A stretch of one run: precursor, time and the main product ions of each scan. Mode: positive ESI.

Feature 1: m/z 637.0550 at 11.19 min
455.0821 / 74
387.0877 / 243
366.1089 / 172
365.1069 / 999
294.9361 / 51
227.9564 / 40
226.9514 / 761
225.0355 / 49
203.0512 / 260
185.0401 / 113
158.9649 / 288
90.9759 / 54

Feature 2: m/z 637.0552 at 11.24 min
455.0709 / 54
388.0958 / 65
387.0890 / 165
367.1140 / 49
366.1033 / 101
365.1057 / 999
362.9220 / 62
232.9968 / 49
226.9509 / 739
203.0523 / 184
185.0440 / 47
158.9643 / 267
90.9772 / 178

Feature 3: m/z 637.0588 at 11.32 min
635.4432 / 48
477.0581 / 75
455.0696 / 45
387.0889 / 206
368.1190 / 42
366.1080 / 142
365.1064 / 999
294.9388 / 85
226.9505 / 818
225.0302 / 52
203.0518 / 177
185.0399 / 80
165.0144 / 59
160.0338 / 67
158.9649 / 441
90.9792 / 114

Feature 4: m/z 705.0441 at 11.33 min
523.0529 / 52
477.0565 / 90
387.0885 / 84
366.1137 / 52
365.1031 / 498
362.9287 / 74
298.9758 / 66
294.9371 / 87
226.9499 / 999
203.0536 / 142
185.0432 / 93
163.0022 / 60
160.0386 / 51
158.9644 / 562
90.9777 / 78

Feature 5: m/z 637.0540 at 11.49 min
635.3854 / 43
455.0737 / 90
387.0874 / 225
367.1126 / 41
366.1092 / 127
365.1056 / 999
365.0496 / 75
362.9316 / 95
230.9839 / 51
226.9512 / 881
225.0308 / 60
203.0522 / 206
185.0419 / 98
165.0156 / 52
162.9991 / 83
158.9646 / 420
135.0041 / 49
129.9885 / 67
90.9777 / 125

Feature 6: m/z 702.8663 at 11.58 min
699.4532 / 49
477.0544 / 64
455.0728 / 86
430.9133 / 47
387.0903 / 114
366.1100 / 64
365.1046 / 702
362.9241 / 156
294.9355 / 61
226.9516 / 999
203.0535 / 98
165.0127 / 72
158.9639 / 522
90.9778 / 226

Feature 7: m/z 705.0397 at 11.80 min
523.0618 / 40
455.0779 / 48
387.0869 / 110
366.1062 / 74
365.1046 / 502
362.9273 / 123
294.9386 / 45
226.9520 / 999
158.9639 / 408
90.9771 / 91

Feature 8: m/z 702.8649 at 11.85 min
477.0603 / 43
455.0844 / 74
387.0889 / 114
366.1091 / 49
365.1028 / 446
362.9225 / 137
294.9369 / 76
227.9545 / 56
226.9517 / 999
203.0511 / 53
158.9642 / 345
135.0027 / 49
90.9774 / 165

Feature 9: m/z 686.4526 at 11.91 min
686.4516 / 999
684.4681 / 51
683.4504 / 85
671.1411 / 56
670.7850 / 62
365.1056 / 134
226.9519 / 162
87.0459 / 107

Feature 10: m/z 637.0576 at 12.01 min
477.0564 / 53
455.0783 / 94
387.0880 / 163
366.1096 / 139
365.1065 / 999
362.9263 / 70
298.9739 / 60
294.9391 / 60
226.9521 / 929
225.0379 / 65
203.0532 / 150
185.0425 / 122
162.9987 / 56
158.9646 / 449
135.0034 / 43
90.9768 / 134

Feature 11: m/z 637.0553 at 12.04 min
477.0528 / 62
455.0759 / 70
387.0882 / 173
366.1092 / 149
365.1061 / 999
362.9272 / 78
298.9760 / 46
294.9408 / 79
227.9555 / 47
226.9514 / 867
226.9188 / 49
225.0361 / 89
203.0534 / 154
165.0124 / 43
162.9983 / 40
158.9652 / 543
135.0015 / 46
104.9939 / 44
90.9764 / 178

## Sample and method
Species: Mus musculus
Instrument: maXis
Preparation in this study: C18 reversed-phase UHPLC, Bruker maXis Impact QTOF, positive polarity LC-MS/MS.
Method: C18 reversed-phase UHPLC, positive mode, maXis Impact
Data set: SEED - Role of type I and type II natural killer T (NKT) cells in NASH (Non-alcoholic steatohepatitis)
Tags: metabolomics, Non-alcoholic steatohepatitis
